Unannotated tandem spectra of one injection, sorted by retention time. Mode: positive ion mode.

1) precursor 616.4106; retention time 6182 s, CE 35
[598.5580:325]; [597.4647:999]; [579.6573:208]; [557.5016:380]; [523.2984:269]; [466.4237:94]; [465.4438:444]; [463.4758:111]; [387.3157:89]; [221.2790:143]

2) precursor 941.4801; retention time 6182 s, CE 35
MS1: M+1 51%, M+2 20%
[923.4477:59]; [922.5361:71]; [895.6990:43]; [883.7161:41]; [777.5308:999]

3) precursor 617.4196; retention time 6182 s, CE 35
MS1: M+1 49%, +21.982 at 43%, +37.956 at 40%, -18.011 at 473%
[600.5937:681]; [599.4357:999]; [573.7786:187]; [560.7380:80]; [559.4654:266]; [557.4768:131]; [525.5219:125]; [419.4537:95]; [391.4095:96]; [221.1634:106]

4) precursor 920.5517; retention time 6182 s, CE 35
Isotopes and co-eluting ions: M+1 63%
[903.8419:122]; [902.9483:97]; [885.3973:999]; [877.7067:54]; [721.5784:495]; [720.8888:84]; [643.3676:48]; [610.7695:46]; [557.4705:99]; [539.6561:43]

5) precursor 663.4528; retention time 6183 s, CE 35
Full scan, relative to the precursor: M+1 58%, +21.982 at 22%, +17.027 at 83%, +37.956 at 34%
[607.4144:999]; [551.3591:548]; [495.3589:98]

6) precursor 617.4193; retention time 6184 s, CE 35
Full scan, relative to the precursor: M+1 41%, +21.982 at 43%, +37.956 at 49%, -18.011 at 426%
[599.5626:932]; [598.4077:999]; [589.4328:180]; [580.6079:173]; [559.6225:222]; [558.6331:222]; [557.6415:199]; [524.4890:408]; [466.3311:242]; [221.2197:186]

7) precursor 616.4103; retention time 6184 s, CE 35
[598.6042:451]; [597.4321:999]; [579.4551:195]; [557.5016:245]; [541.3844:124]; [524.4518:151]; [523.3743:746]; [509.4957:127]; [505.3514:109]; [221.1291:294]

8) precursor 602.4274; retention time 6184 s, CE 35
[584.4587:355]; [583.5018:999]; [565.5409:155]; [545.5978:180]; [543.4993:195]; [510.2919:188]; [509.2816:184]; [222.2362:179]; [221.0507:260]; [211.1093:149]

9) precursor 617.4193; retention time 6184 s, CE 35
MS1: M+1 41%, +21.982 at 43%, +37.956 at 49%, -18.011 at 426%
[600.6067:555]; [599.4732:999]; [561.4009:72]; [560.4377:135]; [559.4743:349]; [543.2093:58]; [525.4284:137]; [431.3431:109]; [391.3750:58]; [221.1808:66]

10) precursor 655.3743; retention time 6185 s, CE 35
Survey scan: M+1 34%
[637.5079:454]; [636.6489:257]; [623.4282:120]; [608.4041:70]; [605.5068:120]; [597.4698:999]; [595.5061:183]; [594.3658:68]; [563.2923:307]; [549.4177:271]

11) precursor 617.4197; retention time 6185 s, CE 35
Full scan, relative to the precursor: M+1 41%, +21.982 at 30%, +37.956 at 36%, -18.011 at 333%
[599.5973:583]; [598.5016:999]; [580.4826:110]; [559.6065:305]; [558.5007:94]; [557.5578:84]; [524.4289:417]; [523.3311:197]; [390.9240:97]; [221.1024:129]

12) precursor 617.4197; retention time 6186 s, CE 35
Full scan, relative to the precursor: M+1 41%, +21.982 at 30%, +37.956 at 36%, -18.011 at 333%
[600.6412:280]; [599.5257:999]; [598.8821:130]; [581.5527:197]; [559.4394:283]; [525.4462:249]; [431.2975:185]; [391.3785:134]; [299.2690:92]; [220.9763:144]

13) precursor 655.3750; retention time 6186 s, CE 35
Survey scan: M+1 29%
[637.5163:209]; [636.5961:211]; [623.4630:89]; [597.3598:999]; [595.4036:59]; [563.3787:337]; [549.4269:269]; [491.2937:47]

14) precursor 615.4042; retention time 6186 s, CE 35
[597.4366:999]; [596.3231:169]; [582.7116:66]; [568.6349:75]; [557.4437:184]; [523.4802:563]; [465.5291:189]; [387.3960:73]; [287.2709:122]; [221.1064:157]

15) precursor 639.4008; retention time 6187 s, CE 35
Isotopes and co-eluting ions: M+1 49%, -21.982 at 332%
[621.3179:125]; [581.4387:999]; [547.4584:176]; [533.3918:111]; [489.4567:67]; [475.4380:56]; [441.3253:51]

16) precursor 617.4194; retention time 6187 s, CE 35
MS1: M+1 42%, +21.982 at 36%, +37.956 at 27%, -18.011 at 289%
[599.4668:947]; [598.4626:999]; [581.5782:157]; [559.5280:151]; [525.4447:269]; [524.4564:642]; [523.3812:162]; [431.2712:161]; [287.2834:169]; [221.0954:334]

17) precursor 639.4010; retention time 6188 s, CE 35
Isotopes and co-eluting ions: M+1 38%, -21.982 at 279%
[621.3697:105]; [581.4819:999]; [547.4617:177]; [533.4965:124]; [489.4051:72]; [475.4710:72]; [441.4305:48]

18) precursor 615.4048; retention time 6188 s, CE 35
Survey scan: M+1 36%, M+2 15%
[597.3859:969]; [579.5140:185]; [557.4953:137]; [523.4572:999]; [509.4597:114]; [505.4614:84]; [407.4550:101]; [389.2996:82]; [327.2676:77]; [221.0558:261]

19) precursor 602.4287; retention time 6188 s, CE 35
[584.5032:472]; [583.4477:999]; [565.5775:163]; [509.4149:213]; [421.4010:182]; [393.4302:372]; [376.2220:176]; [301.1929:198]; [222.1362:195]; [221.1144:454]

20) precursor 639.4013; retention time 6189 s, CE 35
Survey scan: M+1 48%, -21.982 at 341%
[621.4913:48]; [581.4590:999]; [547.5305:191]; [533.5179:100]; [489.3698:53]; [475.4269:65]; [441.3377:42]

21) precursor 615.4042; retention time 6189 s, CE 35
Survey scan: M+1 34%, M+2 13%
[597.6379:712]; [597.0378:307]; [579.5367:178]; [557.3618:136]; [523.4557:999]; [509.3889:124]; [505.4202:89]; [407.2442:88]; [387.4590:87]; [221.2222:191]

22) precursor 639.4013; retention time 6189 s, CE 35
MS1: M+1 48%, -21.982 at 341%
[621.4443:42]; [582.5063:438]; [581.4792:999]; [548.5225:66]; [547.4520:210]; [533.4162:137]; [489.4135:78]; [475.4142:65]; [441.3257:46]

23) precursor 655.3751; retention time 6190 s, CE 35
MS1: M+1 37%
[638.5564:67]; [637.4584:104]; [598.4184:373]; [597.3895:999]; [564.3344:92]; [563.3864:405]; [550.3488:73]; [549.3949:258]; [505.3960:50]; [491.3704:65]

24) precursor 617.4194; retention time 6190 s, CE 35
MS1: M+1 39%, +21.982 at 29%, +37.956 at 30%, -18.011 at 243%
[601.5811:240]; [600.5248:999]; [582.4626:134]; [561.5868:120]; [560.5283:131]; [559.5604:121]; [526.4946:112]; [432.3187:111]; [431.2940:97]; [222.1239:104]

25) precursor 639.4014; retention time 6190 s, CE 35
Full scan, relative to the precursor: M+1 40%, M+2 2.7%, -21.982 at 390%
[582.5489:380]; [581.4846:999]; [548.5936:75]; [547.4642:214]; [534.5416:41]; [533.4535:142]; [489.5087:63]; [475.3528:61]; [441.3270:46]

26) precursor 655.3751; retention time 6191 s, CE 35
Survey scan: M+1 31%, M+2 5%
[637.6563:92]; [598.3901:252]; [597.3903:999]; [564.4070:98]; [563.4285:360]; [550.4131:77]; [549.3941:279]

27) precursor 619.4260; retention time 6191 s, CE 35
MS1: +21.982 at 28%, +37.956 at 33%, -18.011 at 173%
[601.5123:238]; [600.4550:999]; [583.5942:80]; [582.5447:142]; [560.5126:157]; [559.6638:103]; [526.5201:130]; [432.3986:87]; [392.3892:102]; [221.1130:104]

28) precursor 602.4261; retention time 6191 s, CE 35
[584.5095:312]; [583.4778:999]; [565.3279:157]; [545.5173:140]; [509.3776:245]; [421.4155:295]; [393.3421:190]; [367.3398:139]; [222.1223:232]; [221.1045:233]

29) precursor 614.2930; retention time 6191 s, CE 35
[596.4927:875]; [595.4633:881]; [585.6074:117]; [568.7387:278]; [567.5030:999]; [555.8032:133]; [553.3376:150]; [509.5165:131]; [415.4192:162]; [412.4413:126]

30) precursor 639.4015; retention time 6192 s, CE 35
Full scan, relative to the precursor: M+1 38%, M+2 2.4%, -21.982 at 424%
[582.4745:419]; [581.4543:999]; [548.4955:91]; [547.5106:236]; [534.4918:43]; [533.4067:140]; [489.3912:57]; [475.4236:57]; [441.3505:48]

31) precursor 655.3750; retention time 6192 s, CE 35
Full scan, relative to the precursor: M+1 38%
[637.5360:95]; [598.4053:275]; [597.3925:999]; [564.4528:132]; [563.3525:443]; [550.4090:64]; [549.3425:288]

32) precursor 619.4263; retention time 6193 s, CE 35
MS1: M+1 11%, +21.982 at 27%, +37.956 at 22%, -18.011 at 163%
[601.5426:391]; [600.5161:999]; [582.4865:108]; [561.5095:87]; [560.5628:285]; [526.3920:103]; [432.2455:69]; [392.4640:54]; [222.1978:51]; [221.1519:65]

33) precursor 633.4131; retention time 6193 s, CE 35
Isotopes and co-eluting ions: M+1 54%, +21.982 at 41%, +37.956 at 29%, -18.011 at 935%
[615.4363:999]; [614.5260:619]; [589.5303:140]; [587.6646:160]; [576.1434:124]; [575.1780:261]; [437.2570:206]; [391.0344:205]; [381.3629:145]; [321.2612:132]

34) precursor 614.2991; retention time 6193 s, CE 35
[596.7185:194]; [595.3994:999]; [585.5167:175]; [569.4579:122]; [567.6185:172]; [513.4773:119]; [509.3732:137]; [424.8997:137]; [407.3996:119]; [335.2301:121]

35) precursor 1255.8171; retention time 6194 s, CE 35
[1240.1320:299]; [1211.8397:289]; [1196.4241:358]; [1092.9470:999]; [1091.8440:711]; [1001.5651:372]; [928.6797:466]; [822.8993:279]; [772.6360:279]; [536.5857:363]

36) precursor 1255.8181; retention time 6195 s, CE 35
[1220.4280:161]; [1211.5844:208]; [1091.8280:999]; [1037.0500:314]; [975.7159:199]; [964.8710:312]; [941.9045:168]; [927.8167:284]; [629.2797:216]; [523.6556:185]

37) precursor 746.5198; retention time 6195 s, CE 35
[728.7795:999]; [727.9088:314]; [727.2202:371]; [702.7108:421]; [687.9072:345]; [658.9182:314]; [641.8057:455]; [614.6672:441]; [544.6011:334]; [470.3314:372]

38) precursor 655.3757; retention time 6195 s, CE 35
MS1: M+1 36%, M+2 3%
[599.5746:410]; [598.4520:999]; [597.2890:99]; [565.4171:113]; [564.4116:226]; [563.6578:140]; [551.4796:62]; [550.3400:238]; [549.1926:58]

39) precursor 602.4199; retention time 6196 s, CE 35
[584.4885:336]; [583.4959:999]; [545.5204:344]; [509.4697:231]; [421.3847:310]; [420.4899:191]; [393.4290:209]; [223.0770:190]; [222.1379:263]; [221.0915:275]

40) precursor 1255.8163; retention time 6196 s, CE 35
[1239.2920:350]; [1197.2290:444]; [1181.7676:344]; [1156.1871:821]; [1122.3296:375]; [1092.7996:633]; [1092.0696:999]; [1083.0365:330]; [1060.4070:397]; [603.6083:359]

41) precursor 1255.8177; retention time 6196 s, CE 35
[1238.7277:181]; [1221.5574:179]; [1155.4167:234]; [1091.7991:999]; [986.7653:289]; [916.7594:243]; [780.7815:323]; [767.2441:659]; [749.5752:191]; [511.4276:247]

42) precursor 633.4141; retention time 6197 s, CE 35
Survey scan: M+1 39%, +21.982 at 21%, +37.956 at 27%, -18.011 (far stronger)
[615.5256:836]; [614.6159:999]; [604.5030:153]; [601.4244:190]; [591.3467:157]; [574.4259:231]; [573.6920:239]; [569.3906:207]; [463.3873:151]; [437.4420:260]

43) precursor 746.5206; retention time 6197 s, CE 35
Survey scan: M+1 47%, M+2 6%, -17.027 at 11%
[729.6782:853]; [728.8915:709]; [727.6769:373]; [699.6329:632]; [688.5663:447]; [687.7306:547]; [683.8240:378]; [614.5134:999]; [449.4775:715]; [435.4567:429]

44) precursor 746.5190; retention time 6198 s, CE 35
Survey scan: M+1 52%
[727.8335:303]; [718.4329:263]; [701.9614:287]; [697.3165:277]; [622.6353:244]; [614.4542:999]; [523.4772:583]; [518.3731:463]; [491.6016:283]; [297.2141:232]

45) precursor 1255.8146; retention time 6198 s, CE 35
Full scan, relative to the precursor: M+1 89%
[1237.4553:837]; [1197.8386:288]; [1194.8745:341]; [1164.3936:623]; [1091.8157:999]; [1057.3135:248]; [1045.0496:212]; [928.2081:597]; [823.4294:256]; [767.8965:215]

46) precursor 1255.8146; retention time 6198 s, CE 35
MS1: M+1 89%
[1241.8170:476]; [1238.5906:619]; [1195.5515:586]; [1182.0474:450]; [1092.5946:999]; [1015.9744:414]; [978.8029:382]; [965.7965:341]; [687.9192:445]; [423.1101:431]

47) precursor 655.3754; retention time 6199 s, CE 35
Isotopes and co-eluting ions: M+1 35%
[638.6176:42]; [599.4678:257]; [598.4214:999]; [597.3759:72]; [565.4819:87]; [564.3793:364]; [563.3902:107]; [551.4228:60]; [550.3868:267]; [549.4294:40]

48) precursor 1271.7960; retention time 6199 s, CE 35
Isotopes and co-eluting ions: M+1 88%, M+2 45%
[1211.2563:346]; [1190.3627:332]; [1169.4817:320]; [1099.6260:390]; [1079.0459:506]; [1071.0865:649]; [1006.7504:999]; [923.7045:752]; [650.1541:461]; [547.5380:355]

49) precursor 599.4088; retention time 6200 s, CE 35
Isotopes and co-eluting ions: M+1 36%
[581.5779:641]; [543.3768:250]; [507.3899:420]; [431.3989:302]; [419.2820:340]; [391.3270:346]; [387.4044:347]; [365.3609:214]; [299.2982:275]; [221.0505:999]

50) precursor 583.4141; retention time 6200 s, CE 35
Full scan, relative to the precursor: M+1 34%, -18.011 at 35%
[568.4167:120]; [567.5663:114]; [565.5020:999]; [564.4822:470]; [537.4706:112]; [523.6646:128]; [429.1818:130]; [393.1128:201]; [287.2079:111]; [221.1987:133]

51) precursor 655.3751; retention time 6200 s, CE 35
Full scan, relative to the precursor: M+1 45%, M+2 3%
[599.5263:269]; [598.3549:999]; [565.4634:103]; [564.4304:327]; [563.4469:96]; [551.4769:57]; [550.3796:226]; [549.3895:56]

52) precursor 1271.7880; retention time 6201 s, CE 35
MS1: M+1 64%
[1271.7888:999]; [1252.9081:673]; [1235.6549:622]; [1229.4080:272]; [1224.8215:317]; [1211.2494:738]; [1182.3035:373]; [1107.9346:498]; [931.0562:295]; [775.4168:350]

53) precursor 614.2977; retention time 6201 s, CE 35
[596.5124:935]; [595.5464:811]; [586.4621:272]; [585.4582:254]; [567.6354:999]; [555.5009:450]; [554.5015:240]; [539.5059:298]; [453.3317:249]; [387.2767:250]

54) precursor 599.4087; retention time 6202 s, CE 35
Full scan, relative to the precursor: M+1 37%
[581.5584:899]; [563.5372:204]; [507.3969:727]; [431.4435:307]; [419.3604:358]; [391.3729:423]; [387.3057:212]; [299.3206:281]; [223.2016:184]; [221.0884:999]

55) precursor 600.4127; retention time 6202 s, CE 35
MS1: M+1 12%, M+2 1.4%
[582.4285:398]; [581.4812:851]; [507.3723:744]; [431.3717:372]; [419.3021:363]; [413.4161:215]; [391.2667:522]; [387.3528:317]; [299.2066:265]; [221.0631:999]

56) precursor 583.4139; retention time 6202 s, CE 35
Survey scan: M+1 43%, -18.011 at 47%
[565.4877:999]; [564.5000:183]; [547.4681:97]; [491.4504:92]; [403.2697:104]; [375.4620:102]; [319.1926:87]; [277.2654:181]; [221.1984:90]; [203.1938:62]

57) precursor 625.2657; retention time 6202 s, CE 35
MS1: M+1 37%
[607.3979:747]; [606.5749:121]; [581.3918:454]; [580.7678:45]; [567.5353:45]; [566.3928:248]; [565.3165:553]; [538.3937:999]; [537.3165:167]; [521.3677:237]

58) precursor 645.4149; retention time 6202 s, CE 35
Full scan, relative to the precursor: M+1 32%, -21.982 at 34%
[627.5261:976]; [626.5193:999]; [600.7299:332]; [586.7624:345]; [569.2953:453]; [515.2154:292]; [472.7906:358]; [428.4706:271]; [398.1599:434]; [338.1014:298]

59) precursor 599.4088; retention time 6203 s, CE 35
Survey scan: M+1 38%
[581.4344:994]; [543.4427:263]; [507.5283:999]; [431.3140:261]; [419.4099:370]; [391.2402:380]; [387.4029:282]; [299.2893:215]; [247.1668:190]; [221.0900:988]

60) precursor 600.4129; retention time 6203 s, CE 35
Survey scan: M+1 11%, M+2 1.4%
[582.5746:366]; [581.5025:954]; [508.4880:306]; [507.4312:916]; [431.3878:262]; [419.4442:261]; [391.2529:372]; [387.3316:267]; [299.1680:279]; [221.0898:999]

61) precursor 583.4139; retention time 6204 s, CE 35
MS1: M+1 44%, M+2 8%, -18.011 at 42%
[565.4905:999]; [564.6473:185]; [547.5444:105]; [491.3748:184]; [403.3627:120]; [375.4251:113]; [301.2176:68]; [277.3344:204]; [221.0590:153]; [209.0245:70]

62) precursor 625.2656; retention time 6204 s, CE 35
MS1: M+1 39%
[607.3516:784]; [606.5078:95]; [581.3610:582]; [566.4338:215]; [565.3695:573]; [538.4539:999]; [537.5390:205]; [521.3406:230]

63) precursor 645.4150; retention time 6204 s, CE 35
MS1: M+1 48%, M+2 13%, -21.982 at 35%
[627.5618:949]; [626.5602:999]; [617.6519:188]; [616.7811:245]; [599.3894:552]; [598.5701:235]; [588.5447:253]; [585.5634:171]; [569.8905:524]; [446.4365:207]

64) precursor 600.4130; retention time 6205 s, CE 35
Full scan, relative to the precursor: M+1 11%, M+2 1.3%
[582.5041:310]; [581.4930:826]; [508.4063:323]; [507.3878:999]; [431.3008:189]; [419.4639:197]; [391.3051:318]; [299.3148:240]; [221.1020:665]; [209.0972:173]

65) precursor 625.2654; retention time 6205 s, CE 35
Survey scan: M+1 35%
[607.3862:748]; [606.6385:111]; [581.4572:579]; [566.3899:136]; [565.3419:506]; [538.4667:999]; [537.4200:135]; [521.3627:263]

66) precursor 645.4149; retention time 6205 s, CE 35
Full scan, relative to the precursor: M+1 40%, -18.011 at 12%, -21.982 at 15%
[627.4353:577]; [626.5995:985]; [600.7401:974]; [586.6068:999]; [585.6119:742]; [583.2960:740]; [569.2077:957]; [531.5792:438]; [405.4227:652]; [320.3635:498]

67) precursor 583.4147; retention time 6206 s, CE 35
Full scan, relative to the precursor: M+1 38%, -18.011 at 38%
[566.5364:293]; [565.5141:999]; [547.5993:84]; [527.2827:62]; [491.4180:150]; [403.3886:110]; [357.3255:78]; [277.2258:77]; [221.1925:99]; [207.1641:55]

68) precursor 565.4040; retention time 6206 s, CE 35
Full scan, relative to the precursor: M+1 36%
[547.4572:999]; [509.4196:282]; [506.4258:257]; [505.4649:150]; [503.3832:247]; [473.5248:275]; [385.3433:184]; [357.4357:172]; [253.1160:168]; [221.1938:197]

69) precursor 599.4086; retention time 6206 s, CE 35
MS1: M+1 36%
[583.5783:211]; [582.4757:907]; [564.3481:132]; [509.5644:179]; [508.4783:999]; [507.6054:275]; [392.3452:189]; [378.4207:114]; [222.2067:237]; [221.1154:300]

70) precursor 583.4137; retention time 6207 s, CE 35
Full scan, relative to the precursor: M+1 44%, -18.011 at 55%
[566.4559:343]; [565.4720:999]; [547.4781:121]; [527.3130:59]; [491.4842:172]; [403.2990:97]; [375.3510:162]; [277.2616:86]; [247.1301:58]; [221.0985:179]

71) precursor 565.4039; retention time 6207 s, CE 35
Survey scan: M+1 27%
[547.3672:999]; [521.3705:265]; [509.4926:301]; [506.4857:162]; [505.5932:132]; [503.3803:605]; [491.3260:165]; [477.3912:161]; [357.1437:229]; [221.1794:297]

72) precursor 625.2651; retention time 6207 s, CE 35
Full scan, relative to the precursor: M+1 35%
[608.3875:297]; [607.3600:850]; [582.4672:215]; [581.3665:516]; [566.3580:265]; [565.3473:471]; [539.5008:368]; [538.3863:999]; [537.5385:187]; [521.3994:258]

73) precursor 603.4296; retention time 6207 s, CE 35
[585.4697:228]; [584.5194:999]; [582.4774:72]; [566.5119:227]; [511.5546:129]; [510.4036:404]; [509.5312:351]; [287.2654:72]; [222.1003:98]; [221.2126:78]

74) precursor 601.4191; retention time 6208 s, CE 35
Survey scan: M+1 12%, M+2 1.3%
[583.4873:201]; [582.4663:785]; [564.4332:77]; [509.4995:239]; [508.4517:999]; [507.6006:263]; [442.3826:77]; [365.1964:88]; [222.0985:183]; [221.0624:219]

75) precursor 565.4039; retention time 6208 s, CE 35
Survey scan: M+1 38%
[547.5596:999]; [546.6755:267]; [521.4416:377]; [509.4157:387]; [506.5077:219]; [505.3202:228]; [503.4344:619]; [425.4919:212]; [253.0361:237]; [221.1960:183]

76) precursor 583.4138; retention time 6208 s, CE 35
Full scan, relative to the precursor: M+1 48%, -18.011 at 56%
[566.5142:507]; [565.4527:999]; [547.4551:117]; [492.4443:93]; [491.4666:208]; [403.4209:93]; [375.1652:167]; [357.3665:88]; [235.0856:69]; [221.1409:200]

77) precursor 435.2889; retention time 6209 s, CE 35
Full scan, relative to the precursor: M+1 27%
[417.2454:999]; [399.4078:201]; [377.3621:322]; [359.2932:123]; [311.2321:114]; [299.2925:155]; [289.2893:146]; [233.1748:234]; [209.1376:121]; [167.0514:138]

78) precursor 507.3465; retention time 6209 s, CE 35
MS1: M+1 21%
[489.4249:999]; [471.4756:194]; [415.4149:277]; [401.2408:112]; [299.2173:282]; [281.2458:788]; [261.2950:117]; [221.0321:260]; [209.0525:125]; [207.1511:205]

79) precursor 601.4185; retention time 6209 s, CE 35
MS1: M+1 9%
[583.5257:174]; [582.5054:715]; [564.5781:100]; [509.4744:257]; [508.4616:999]; [507.4971:345]; [442.4592:77]; [378.3596:106]; [222.1472:98]; [221.1400:195]

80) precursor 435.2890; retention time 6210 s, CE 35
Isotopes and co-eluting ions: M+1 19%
[417.3401:999]; [399.3746:258]; [377.3204:204]; [299.3222:243]; [289.2930:120]; [277.1660:178]; [235.1958:135]; [233.1078:249]; [167.0856:228]; [159.0836:171]

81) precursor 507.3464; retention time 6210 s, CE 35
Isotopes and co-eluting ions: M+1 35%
[489.3974:999]; [471.4699:236]; [415.4231:415]; [351.3098:180]; [299.2144:427]; [281.2613:877]; [237.1589:225]; [223.1731:187]; [221.1209:424]; [207.1436:206]

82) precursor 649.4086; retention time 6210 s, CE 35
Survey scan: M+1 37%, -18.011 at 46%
[631.4201:427]; [630.6581:167]; [616.4348:999]; [602.2404:110]; [592.5275:525]; [590.4930:314]; [589.4404:405]; [480.2994:122]; [453.5152:126]; [303.2459:156]

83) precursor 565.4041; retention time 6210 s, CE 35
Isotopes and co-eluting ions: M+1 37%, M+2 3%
[548.5678:896]; [547.4631:999]; [510.5445:293]; [509.4888:382]; [474.4070:889]; [473.3649:561]; [385.3875:485]; [357.3354:512]; [222.2388:286]; [221.1411:561]

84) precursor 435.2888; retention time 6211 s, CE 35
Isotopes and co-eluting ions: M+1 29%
[417.2613:999]; [399.3305:250]; [377.3694:215]; [359.2290:122]; [335.4017:113]; [299.2838:184]; [233.0896:244]; [209.1071:106]; [167.1012:165]; [159.0987:115]

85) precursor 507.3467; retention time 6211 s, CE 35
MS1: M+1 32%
[489.4781:999]; [471.5008:197]; [415.3153:362]; [299.2856:312]; [281.2899:595]; [225.2283:130]; [223.1603:179]; [221.1335:283]; [209.1000:145]; [207.1388:180]

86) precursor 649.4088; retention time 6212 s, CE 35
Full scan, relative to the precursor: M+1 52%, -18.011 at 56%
[631.5641:624]; [630.5626:257]; [616.4561:999]; [615.8348:425]; [592.4664:306]; [589.5668:504]; [405.3758:288]; [366.8424:436]; [363.3120:249]; [287.3589:254]

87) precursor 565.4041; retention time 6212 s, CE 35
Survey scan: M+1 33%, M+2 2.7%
[548.4777:685]; [547.4877:969]; [509.5377:604]; [474.5173:484]; [473.3790:999]; [385.4153:597]; [358.3837:212]; [357.3585:332]; [221.1634:600]; [181.1537:279]

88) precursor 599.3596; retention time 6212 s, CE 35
[581.5526:373]; [563.4702:78]; [507.4011:999]; [493.5028:53]; [489.4371:47]; [441.4269:82]; [377.1770:49]; [281.2443:64]; [221.1799:148]; [209.2357:50]

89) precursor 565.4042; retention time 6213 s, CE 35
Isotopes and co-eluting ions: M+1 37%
[548.4321:589]; [547.5203:999]; [510.4067:299]; [509.4481:301]; [474.4771:560]; [473.3113:779]; [385.3505:395]; [357.3256:446]; [221.0539:534]; [209.2372:313]

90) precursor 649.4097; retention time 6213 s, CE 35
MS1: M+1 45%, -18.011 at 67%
[631.5236:173]; [630.5349:105]; [616.4536:999]; [615.6913:88]; [592.4902:61]; [589.4036:103]; [368.1882:57]; [325.4001:61]; [221.1072:114]; [209.0501:76]

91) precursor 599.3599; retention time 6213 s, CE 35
[581.5627:331]; [563.5801:46]; [507.3992:999]; [441.4075:65]; [377.2849:48]; [281.3261:42]; [221.1812:182]

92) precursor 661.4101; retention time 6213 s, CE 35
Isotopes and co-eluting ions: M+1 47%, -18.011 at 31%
[643.7075:284]; [643.0108:102]; [615.5383:999]; [597.4622:273]; [569.4775:210]; [437.2255:248]; [382.3190:143]; [345.2028:276]; [286.2492:199]; [221.0657:148]

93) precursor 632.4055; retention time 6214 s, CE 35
[615.5574:161]; [614.3739:292]; [613.4509:304]; [599.5054:180]; [598.3377:999]; [573.6242:134]; [539.4279:452]; [507.6900:120]; [459.6619:132]; [221.0370:238]

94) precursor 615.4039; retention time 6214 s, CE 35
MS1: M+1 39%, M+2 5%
[598.4941:178]; [597.4708:470]; [524.3957:320]; [523.4022:999]; [377.3542:96]; [312.2341:73]; [287.3152:104]; [286.2345:285]; [233.1748:82]; [221.0860:286]

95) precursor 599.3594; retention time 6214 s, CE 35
[581.5408:362]; [507.5110:999]; [441.5137:76]; [377.3629:64]; [359.3361:57]; [299.2419:55]; [281.1992:54]; [273.1963:57]; [233.2047:56]; [221.1792:172]

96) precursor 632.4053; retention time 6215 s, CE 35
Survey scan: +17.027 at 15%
[615.4048:301]; [614.5344:811]; [613.4174:987]; [599.5345:647]; [598.3977:999]; [597.4084:280]; [539.4515:468]; [312.1274:284]; [263.2719:439]; [221.1496:599]

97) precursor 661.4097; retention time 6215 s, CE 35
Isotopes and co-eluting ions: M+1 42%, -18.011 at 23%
[643.7057:204]; [642.8963:464]; [615.5463:999]; [597.6940:515]; [569.3302:293]; [437.4045:319]; [433.0595:250]; [377.3960:340]; [345.3143:316]; [221.1305:261]

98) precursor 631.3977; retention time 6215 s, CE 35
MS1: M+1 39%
[614.4326:181]; [613.4551:626]; [612.5037:150]; [598.4674:999]; [597.7382:193]; [539.3806:336]; [538.4744:130]; [506.5029:136]; [247.2327:194]; [221.2488:415]

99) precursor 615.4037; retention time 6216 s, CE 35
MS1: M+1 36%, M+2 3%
[598.5427:166]; [597.4684:521]; [524.4427:280]; [523.4199:999]; [389.2642:118]; [377.3635:93]; [286.2786:265]; [285.2596:94]; [221.0279:331]; [207.2646:106]

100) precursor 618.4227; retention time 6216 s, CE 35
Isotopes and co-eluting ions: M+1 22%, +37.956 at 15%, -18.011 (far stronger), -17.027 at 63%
[600.4997:250]; [599.4924:999]; [559.5313:102]; [525.4398:564]; [524.3779:257]; [287.3240:136]; [286.3439:268]; [222.2045:170]; [221.1983:230]; [209.1716:98]

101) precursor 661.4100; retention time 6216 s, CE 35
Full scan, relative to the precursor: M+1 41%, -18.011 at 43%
[643.6381:528]; [625.5530:236]; [615.6554:999]; [597.4086:354]; [569.3737:446]; [411.1776:286]; [382.3080:192]; [345.2954:289]; [286.2850:338]; [221.1551:242]

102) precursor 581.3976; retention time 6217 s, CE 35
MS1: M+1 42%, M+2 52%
[563.4626:999]; [545.5023:189]; [525.5472:180]; [523.4414:132]; [507.4501:159]; [489.3743:906]; [475.5811:143]; [289.3184:127]; [221.2098:169]; [209.1734:129]

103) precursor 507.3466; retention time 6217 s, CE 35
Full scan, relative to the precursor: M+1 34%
[490.4480:999]; [489.4204:514]; [416.4084:230]; [415.2729:269]; [299.3286:244]; [282.3199:365]; [281.2114:420]; [237.1399:210]; [221.0990:379]; [207.1592:218]

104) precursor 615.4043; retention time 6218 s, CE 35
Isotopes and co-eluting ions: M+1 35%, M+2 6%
[598.4857:165]; [597.4615:501]; [579.5482:96]; [524.3992:295]; [523.3941:999]; [389.2879:92]; [377.2822:115]; [287.3100:100]; [286.2675:235]; [221.1132:294]

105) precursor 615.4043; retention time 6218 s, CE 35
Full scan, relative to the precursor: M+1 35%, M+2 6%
[599.5760:466]; [598.5244:721]; [525.4874:126]; [524.4518:999]; [523.5828:231]; [313.3719:129]; [287.2695:241]; [286.2385:202]; [222.1905:122]; [221.1012:429]

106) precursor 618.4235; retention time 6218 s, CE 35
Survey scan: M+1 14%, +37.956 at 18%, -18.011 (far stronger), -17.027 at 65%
[600.4777:194]; [599.6119:999]; [581.5022:131]; [559.4973:113]; [525.4710:570]; [524.4123:128]; [391.3257:121]; [299.2479:112]; [287.3054:172]; [221.1961:186]

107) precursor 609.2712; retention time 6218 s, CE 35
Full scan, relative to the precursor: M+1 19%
[591.3539:999]; [577.4514:92]; [563.3002:43]; [559.4359:109]; [531.3337:265]; [515.3883:48]

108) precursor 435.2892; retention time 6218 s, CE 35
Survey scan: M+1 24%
[418.4975:999]; [393.4672:376]; [378.2325:309]; [377.4134:487]; [325.2825:242]; [311.3811:237]; [300.3568:338]; [299.2789:653]; [195.1449:422]; [171.0509:213]

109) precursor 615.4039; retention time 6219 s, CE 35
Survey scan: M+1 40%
[597.4067:624]; [579.6038:98]; [523.3901:999]; [505.3615:100]; [441.3828:86]; [407.3188:85]; [389.4136:100]; [377.3084:139]; [286.2067:296]; [221.0849:232]

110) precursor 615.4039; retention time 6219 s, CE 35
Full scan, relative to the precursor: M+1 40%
[599.5634:575]; [598.4899:806]; [525.5421:157]; [524.4056:999]; [523.4367:171]; [378.3580:120]; [287.2103:194]; [286.3204:162]; [222.2335:128]; [221.1531:393]

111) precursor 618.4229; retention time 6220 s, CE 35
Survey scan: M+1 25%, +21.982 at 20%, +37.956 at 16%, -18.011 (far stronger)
[600.4223:182]; [599.4448:999]; [581.5184:177]; [559.4822:159]; [525.5267:381]; [524.5593:189]; [431.4807:132]; [377.3957:143]; [286.2231:231]; [221.0922:251]

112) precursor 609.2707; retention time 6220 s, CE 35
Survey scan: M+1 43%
[591.3271:999]; [577.3809:79]; [563.4294:42]; [559.3322:95]; [531.3726:290]; [515.3992:56]

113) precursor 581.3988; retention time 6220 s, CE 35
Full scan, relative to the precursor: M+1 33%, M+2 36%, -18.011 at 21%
[563.5295:999]; [525.4092:124]; [507.2603:144]; [489.5659:223]; [428.4224:105]; [325.1680:106]; [261.2535:129]; [233.0733:103]; [221.2162:146]; [209.1790:106]

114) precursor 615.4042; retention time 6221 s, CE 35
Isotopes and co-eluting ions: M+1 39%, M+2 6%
[597.4583:651]; [579.6499:94]; [523.3953:999]; [389.3825:99]; [377.4330:104]; [312.3174:80]; [286.2771:238]; [285.1729:79]; [233.1656:89]; [221.1599:153]

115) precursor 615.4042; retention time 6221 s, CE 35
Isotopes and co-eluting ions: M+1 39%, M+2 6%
[599.5117:515]; [598.4921:703]; [537.3959:150]; [525.5284:152]; [524.4164:999]; [523.5001:277]; [287.1931:164]; [286.2545:228]; [222.1780:173]; [221.1228:393]

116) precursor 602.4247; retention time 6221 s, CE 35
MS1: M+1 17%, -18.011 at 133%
[584.5855:393]; [583.4418:894]; [522.3614:86]; [510.4325:369]; [509.4147:999]; [508.4789:437]; [379.4130:105]; [361.3149:87]; [222.1067:193]; [221.0503:148]

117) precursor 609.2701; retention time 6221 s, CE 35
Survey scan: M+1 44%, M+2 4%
[591.3409:999]; [577.3367:76]; [559.4578:110]; [531.3610:277]; [515.4536:46]

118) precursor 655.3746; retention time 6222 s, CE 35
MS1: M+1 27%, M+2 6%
[637.5149:94]; [636.5114:47]; [597.4168:999]; [563.3950:252]; [549.5198:283]; [539.5667:79]; [505.4288:52]; [491.3536:63]

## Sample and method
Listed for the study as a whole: Petroselinum crispum, blank sample
Instrument: LTQ-FT (Thermo Fisher Scientific)
Sample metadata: cultivar: Paramount; treatment: cultivation shelf grown; tissue: shoot
Title: LC-MS analysis of parsley
